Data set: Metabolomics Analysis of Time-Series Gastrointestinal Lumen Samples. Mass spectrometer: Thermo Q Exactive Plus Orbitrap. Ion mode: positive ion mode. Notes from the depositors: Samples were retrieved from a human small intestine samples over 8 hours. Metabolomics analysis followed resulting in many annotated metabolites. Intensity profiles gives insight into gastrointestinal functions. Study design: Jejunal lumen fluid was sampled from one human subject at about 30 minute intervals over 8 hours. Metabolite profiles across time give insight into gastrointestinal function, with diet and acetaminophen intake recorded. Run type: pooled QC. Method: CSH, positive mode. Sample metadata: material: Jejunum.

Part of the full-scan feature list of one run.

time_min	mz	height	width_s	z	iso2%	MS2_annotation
3.51	141.001	5.3e6	3	-	-
3.51	798.591	2.3e6	2	1	19
3.51	422.328	2.3e6	3	1	-	C25H44NO4+
3.51	167.034	1.4e6	3	-	-
3.52	610.434	2.3e6	3	1	8	C34H60NO8+
3.54	416.375	4.8e6	2	1	5
3.54	371.317	4.4e6	3	1	4	Di(2-ethylhexyl) adipate, C22H42O4 [M+H]+
3.54	393.299	2.2e6	2	1	-
3.56	360.327	2.0e6	2	1	-	C24H42NO+
3.57	636.463	4.5e6	3	1	9	C33H67NO8P+
3.57	149.024	4.2e6	3	-	-	C8H5O3+
3.62	141.001	4.8e6	4	-	-
3.63	368.427	4.4e6	3	1	4
3.63	149.024	3.2e6	2	-	-	C8H5O3+
3.68	149.024	3.4e6	5	-	-	C8H5O3+
3.74	141.001	4.9e6	5	-	-
3.75	149.024	5.4e6	3	-	-	C8H5O3+
3.75	382.381	1.6e6	3	1	-
3.75	476.331	1.5e6	3	1	-
3.76	338.343	5.3e7	3	1	3	C22H44NO+
3.76	360.325	2.5e7	3	1	3
3.76	675.679	1.1e7	2	1	12	C44H87N2O2+
3.76	383.401	4.1e6	3	1	5
3.76	697.661	3.8e6	3	1	12	C44H86N2NaO2+
3.79	226.952	1.5e6	61	-	-
3.82	141.001	5.1e6	13	1	-
3.83	781.580	1.4e6	3	1	12
3.90	740.526	5.3e6	3	1	12
3.90	419.317	2.7e6	6	1	4
3.90	297.280	1.8e6	3	1	-
4.03	939.600	2.3e6	3	1	21
4.03	934.645	1.7e6	3	1	17
4.03	955.574	1.5e6	3	1	31
4.07	141.001	4.9e6	13	-	-
4.08	599.431	3.6e6	4	1	8
4.09	388.359	2.1e6	3	1	6	C26H46NO+
4.18	716.526	2.4e6	4	1	12
4.24	141.001	4.9e6	6	1	-
4.33	495.347	2.0e6	5	1	8
4.34	479.373	3.3e7	4	1	6
4.34	474.417	1.6e7	3	1	6	DG 24:0, C27H52O5 [M+NH4]+
4.34	935.757	1.1e7	4	1	21
4.34	502.449	1.1e7	3	1	5
4.34	257.212	5.5e6	3	1	3	C15H29O3+
4.34	439.380	5.4e6	3	1	5	C27H51O4+
4.34	558.512	2.7e6	3	1	6
4.34	547.360	2.2e6	4	1	6
4.34	544.496	1.9e6	3	1	8
4.35	141.001	5.3e6	10	1	-
4.35	457.390	1.3e6	3	1	-
4.36	149.024	2.0e6	19	-	-	C8H5O3+
4.39	149.024	1.9e6	13	-	-	C8H5O3+
4.45	731.596	1.5e6	3	1	13	C44H79N2O6+
4.55	736.536	1.6e6	3	1	12
4.58	714.571	4.2e6	3	1	13	C44H76NO6+
4.59	731.596	1.4e6	3	1	12
4.62	756.558	2.0e6	9	1	11
4.65	780.558	4.1e6	4	1	-	C44H78NO8P [M+H]+
4.68	414.271	1.4e6	31	-	-
4.69	141.001	5.1e6	17	1	-
4.73	782.573	2.6e6	5	1	15
4.81	756.557	5.2e6	4	1	11	PC 34:3, C42H78NO8P [M+H]+
4.81	703.578	2.3e6	5	1	10
4.89	828.555	1.4e6	5	1	18
4.90	806.573	2.4e7	4	1	18	C46H81NO8P+
4.90	141.001	5.1e6	5	-	-
4.92	706.541	1.1e7	3	1	10	C38H76NO8P [M+H]+
4.92	716.570	9.4e6	3	1	13	HexCer 34:1;O3, C40H77NO9 [M+H]+
4.92	738.552	4.8e6	3	1	12
4.92	782.573	3.8e6	5	1	15
4.92	698.560	2.7e6	3	1	12	HexCer 34:2;O2, C40H75NO8 [M+H]+
4.92	376.397	1.8e6	4	1	-
4.93	369.353	1.5e7	4	1	4	C27H45+
4.94	832.589	1.3e6	4	1	18	C48H82NO8P [M+H]+
4.95	149.024	2.5e6	24	1	-	C8H5O3+
4.97	732.557	1.0e7	5	1	12
5.01	141.001	4.9e6	10	1	-
5.03	782.573	2.7e7	5	1	14
5.04	804.555	3.9e6	4	1	-
5.07	130.160	6.6e6	99	-	-	C8H20N+
5.07	149.024	1.6e6	12	-	-	C8H5O3+
5.07	414.271	1.4e6	8	-	-
5.08	808.590	3.3e6	5	-	-
5.10	809.593	1.6e6	6	1	-
5.11	848.542	2.2e6	6	1	16
5.14	717.594	2.2e8	4	1	11	SM 35:1;O2, C40H81N2O6P [M+H]+
5.14	758.573	1.8e8	4	1	12	C42H81NO8P+
5.14	780.555	1.3e7	5	1	-	C42H80NNaO8P+
5.14	1456.162	2.9e6	3	1	47
5.14	1497.141	2.7e6	4	1	44
5.14	760.065	2.3e6	4	1	-
5.14	179.395	2.2e6	4	-	-
5.14	740.077	2.0e6	5	1	-
5.14	189.640	1.9e6	4	-	-
5.14	184.074	1.8e6	4	-	-
5.14	1475.158	1.7e6	3	1	68
5.14	179.400	1.4e6	4	-	-
5.14	1118.358	1.3e6	4	2	-
5.14	1434.178	1.3e6	3	1	33
5.15	739.575	3.1e7	5	1	10	C40H81N2O6P [M+Na]+
5.16	536.168	1.2e7	4	1	31
5.16	807.564	3.1e6	6	1	-
5.19	141.001	5.1e6	3	-	-
5.19	806.571	1.5e6	4	-	-
5.21	149.024	1.8e6	2	-	-	C8H5O3+
5.30	784.589	1.3e7	5	1	13
5.30	141.001	5.0e6	8	-	-
5.36	141.001	4.9e6	4	-	-
5.39	413.268	5.1e6	22	1	-
5.42	141.001	5.1e6	8	-	-
5.42	149.024	2.0e6	10	-	-	C8H5O3+
5.45	149.024	2.2e6	4	1	-	C8H5O3+
5.45	772.589	1.9e6	5	1	13	C43H82NO8P [M+H]+
5.45	226.952	1.5e6	20	-	-
5.46	397.385	3.4e6	4	1	6
5.46	540.537	1.4e6	8	1	9	C34H70NO3+
5.46	731.610	1.4e6	3	1	11	C41H84N2O6P+
5.54	436.344	9.9e6	51	1	5
5.54	795.516	2.1e6	6	1	12
5.56	734.573	9.8e6	4	1	12
5.56	660.560	1.5e6	3	1	8
5.56	632.528	2.1e6	4	1	10	DG 36:5, C39H66O5 [M+NH4]+
5.56	520.474	1.4e6	4	1	-
5.57	579.537	5.6e7	4	1	9	C37H71O4+
5.57	768.578	5.2e7	4	1	11	PG 34:0, C40H79O10P [M+NH4]+
5.57	751.552	1.5e7	4	1	11
5.57	773.533	7.5e6	5	1	12
5.57	796.610	5.2e6	3	1	16
5.57	492.443	4.6e6	4	1	8	C31H58NO3+
5.57	149.024	2.6e6	10	1	-	C8H5O3+
5.57	1502.095	2.2e6	3	1	37
5.57	838.657	1.5e6	4	1	13
5.59	1194.824	5.6e6	3	1	38
5.59	1222.853	2.5e6	4	1	41
5.59	760.588	1.6e8	4	1	12	C42H82NO8P [M+H]+
5.59	190.143	1.5e6	4	-	-
5.59	1511.132	1.4e6	3	1	49
5.62	782.570	1.2e7	4	1	12
5.63	850.558	2.4e6	4	1	16
5.66	810.604	2.6e6	5	1	15	C46H84NO8P [M+H]+
5.71	560.504	3.3e6	4	1	8
5.71	538.522	2.7e6	4	1	7	Cer 34:1;O2, C34H67NO3 [M+H]+
5.78	786.604	1.0e7	6	1	15	C44H85NO8P+
5.81	610.187	1.4e7	4	1	39
5.83	149.024	1.6e6	11	-	-	C8H5O3+
5.88	587.340	1.9e6	5	1	16
5.89	613.483	1.3e6	5	1	9
5.94	537.397	2.0e6	5	1	5
5.95	812.620	1.4e6	5	-	-	C46H87NO8P+
5.95	560.473	1.3e6	5	1	-
5.97	130.160	7.1e6	27	-	-	C8H20N+
5.97	226.952	1.6e6	23	-	-
5.98	413.268	5.9e6	23	1	4
5.98	678.570	4.3e6	4	-	-	C41H76NO6+
6.00	639.499	5.0e6	2	1	10
6.00	679.573	1.8e6	4	1	5
6.01	701.413	1.6e6	2	1	13
6.03	686.442	6.9e6	7	1	-
6.04	722.529	1.6e6	5	-	-
6.05	130.160	6.7e6	4	-	-	C8H20N+
6.05	1325.904	1.4e6	4	-	-
6.06	663.456	2.6e8	4	1	11
6.06	1342.932	2.2e7	3	1	45
6.06	1370.963	1.1e7	4	1	48
6.06	534.526	5.3e6	4	1	-	Cer 35:1;O2, C35H69NO3 [M+H-H2O]+
6.06	327.079	2.7e6	4	1	-
6.06	165.861	2.6e6	4	-	-
6.06	1326.911	1.9e6	3	1	-
6.06	1427.027	1.6e6	4	1	32
6.06	607.393	1.3e6	4	1	-
6.07	750.561	1.4e8	5	1	13
6.07	764.577	1.4e8	5	1	15
6.07	680.483	1.3e8	4	1	12	C42H67NO4P+
6.07	708.514	1.1e8	6	1	12
6.07	552.537	1.5e7	5	1	9	Cer 35:1;O2, C35H69NO3 [M+H]+
6.07	736.545	1.4e7	5	1	14
6.07	778.593	8.3e6	4	1	16
6.07	1347.887	6.6e6	5	1	44
6.07	707.494	5.3e6	6	-	-
6.07	721.510	2.3e6	7	-	-
6.07	1413.011	2.1e6	4	1	53
6.07	165.865	1.8e6	4	2	-
6.07	1214.987	1.5e6	3	1	29
6.07	191.141	1.4e6	5	2	-
6.07	187.637	1.4e6	5	-	-
6.07	170.117	1.3e6	4	-	-
6.08	1236.968	2.4e6	6	1	35
6.08	694.498	2.1e6	6	-	-
6.09	685.438	1.6e7	7	-	-
6.10	574.519	3.3e6	7	1	7
6.11	701.413	1.4e6	4	1	12
6.20	639.499	2.1e6	10	1	13
6.21	634.544	5.0e6	6	1	11	C39H72NO5+
6.22	413.268	5.6e6	25	-	-
6.26	149.024	1.7e6	2	-	-	C8H5O3+
6.26	550.631	1.6e6	5	1	10
6.28	788.620	2.6e6	5	1	14	C44H87NO8P+
6.28	563.467	1.6e6	4	1	8
6.30	414.271	1.5e6	25	-	-
6.34	589.483	3.3e6	5	1	8
